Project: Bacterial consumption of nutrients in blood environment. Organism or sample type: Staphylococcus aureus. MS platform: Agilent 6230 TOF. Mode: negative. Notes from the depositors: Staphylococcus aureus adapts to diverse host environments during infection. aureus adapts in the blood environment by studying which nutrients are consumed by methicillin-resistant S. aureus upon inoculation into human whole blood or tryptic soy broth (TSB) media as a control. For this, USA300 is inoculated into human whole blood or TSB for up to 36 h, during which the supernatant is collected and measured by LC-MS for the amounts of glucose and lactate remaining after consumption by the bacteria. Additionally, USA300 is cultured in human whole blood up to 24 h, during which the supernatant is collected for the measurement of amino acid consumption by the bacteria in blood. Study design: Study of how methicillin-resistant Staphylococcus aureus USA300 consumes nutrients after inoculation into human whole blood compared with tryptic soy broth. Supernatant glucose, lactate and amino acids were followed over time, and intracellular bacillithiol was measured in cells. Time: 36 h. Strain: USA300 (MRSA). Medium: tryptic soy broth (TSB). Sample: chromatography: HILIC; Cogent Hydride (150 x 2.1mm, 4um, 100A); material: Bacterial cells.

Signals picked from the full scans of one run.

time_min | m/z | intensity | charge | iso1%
3.38 | 315.129 | 1.3e4 | - | -
3.38 | 89.023 | 1.2e4 | - | -
3.38 | 412.104 | 8.1e3 | - | -
3.38 | 246.050 | 7.1e3 | - | -
3.38 | 396.120 | 7.1e3 | - | -
3.38 | 459.169 | 7.0e3 | - | -
3.38 | 454.132 | 6.9e3 | - | -
3.38 | 753.366 | 6.4e3 | - | -
3.38 | 304.088 | 5.9e3 | - | -
3.40 | 289.071 | 2.9e4 | - | -
3.40 | 341.108 | 2.8e4 | - | -
3.40 | 364.155 | 1.8e4 | - | -
3.40 | 417.086 | 1.6e4 | - | -
3.40 | 456.168 | 1.2e4 | - | -
3.40 | 761.417 | 9.9e3 | - | -
3.40 | 428.150 | 8.1e3 | - | -
3.40 | 571.219 | 7.3e3 | - | -
3.40 | 618.257 | 7.3e3 | - | -
3.41 | 266.073 | 2.6e4 | - | -
3.41 | 417.076 | 1.5e4 | - | -
3.41 | 588.252 | 9.0e3 | - | -
3.41 | 504.184 | 6.3e3 | - | -
3.41 | 579.221 | 5.9e3 | - | -
3.43 | 404.166 | 4.6e4 | 1 | 31
3.43 | 409.116 | 2.4e4 | 1 | 39
3.43 | 391.127 | 1.8e4 | - | -
3.43 | 617.243 | 1.6e4 | - | -
3.43 | 603.231 | 1.4e4 | - | -
3.43 | 182.028 | 1.4e4 | - | -
3.43 | 531.178 | 1.3e4 | - | -
3.43 | 196.033 | 1.2e4 | - | -
3.43 | 141.923 | 1.1e4 | - | -
3.43 | 353.142 | 1.0e4 | - | -
3.43 | 301.114 | 9.9e3 | - | -
3.43 | 623.201 | 9.4e3 | - | -
3.43 | 638.309 | 8.3e3 | - | -
3.43 | 353.075 | 7.4e3 | - | -
3.45 | 179.054 | 4.7e4 | - | -
3.45 | 291.091 | 2.7e4 | - | -
3.45 | 339.099 | 1.7e4 | - | -
3.45 | 730.255 | 1.4e4 | - | -
3.45 | 303.148 | 9.8e3 | - | -
3.45 | 407.152 | 9.2e3 | - | -
3.45 | 223.045 | 9.0e3 | - | -
3.45 | 448.168 | 7.4e3 | - | -
3.45 | 533.188 | 7.2e3 | - | -
3.45 | 599.242 | 7.2e3 | - | -
3.45 | 589.232 | 6.7e3 | - | -
3.45 | 522.213 | 6.7e3 | - | -
3.45 | 427.188 | 6.4e3 | - | -
3.45 | 584.263 | 6.4e3 | - | -
3.45 | 628.285 | 6.0e3 | - | -
3.46 | 832.456 | 8.6e3 | - | -
3.46 | 248.042 | 8.2e3 | - | -
3.46 | 622.309 | 8.2e3 | - | -
3.46 | 225.049 | 7.7e3 | - | -
3.46 | 355.094 | 6.2e3 | - | -
3.48 | 375.072 | 1.5e4 | - | -
3.48 | 500.195 | 6.6e3 | - | -
3.50 | 573.251 | 3.3e4 | 1 | 31
3.50 | 319.083 | 2.2e4 | - | -
3.50 | 154.927 | 2.1e4 | - | -
3.50 | 313.102 | 1.5e4 | - | -
3.50 | 376.112 | 1.5e4 | - | -
3.50 | 614.277 | 1.5e4 | 1 | 47
3.50 | 503.202 | 1.3e4 | - | -
3.50 | 317.115 | 1.2e4 | - | -
3.50 | 361.148 | 1.2e4 | - | -
3.50 | 247.063 | 1.1e4 | - | -
3.50 | 467.135 | 1.1e4 | - | -
3.50 | 529.230 | 1.1e4 | - | -
3.50 | 651.296 | 1.0e4 | - | -
3.50 | 394.844 | 1.0e4 | - | -
3.50 | 433.159 | 9.9e3 | - | -
3.50 | 267.077 | 9.3e3 | - | -
3.50 | 346.103 | 8.8e3 | - | -
3.50 | 322.111 | 8.5e3 | - | -
3.50 | 489.977 | 8.4e3 | - | -
3.50 | 473.211 | 8.3e3 | - | -
3.50 | 240.991 | 7.4e3 | - | -
3.50 | 372.019 | 7.1e3 | - | -
3.50 | 544.234 | 7.0e3 | - | -
3.51 | 348.166 | 3.7e4 | - | -
3.51 | 260.088 | 1.9e4 | - | -
3.51 | 432.019 | 1.5e4 | - | -
3.51 | 352.104 | 1.1e4 | - | -
3.51 | 588.267 | 7.6e3 | - | -
3.51 | 559.230 | 6.3e3 | - | -
3.51 | 640.299 | 6.0e3 | - | -
3.51 | 386.137 | 5.9e3 | - | -
3.53 | 275.062 | 2.2e4 | - | -
3.53 | 652.307 | 1.1e4 | - | -
3.53 | 308.023 | 1.0e4 | - | -
3.53 | 987.337 | 1.0e4 | - | -
3.53 | 333.118 | 8.0e3 | - | -
3.53 | 160.022 | 7.9e3 | - | -
3.53 | 223.046 | 7.3e3 | - | -
3.53 | 549.228 | 6.6e3 | - | -
3.53 | 577.210 | 6.0e3 | - | -
3.53 | 575.239 | 5.8e3 | - | -
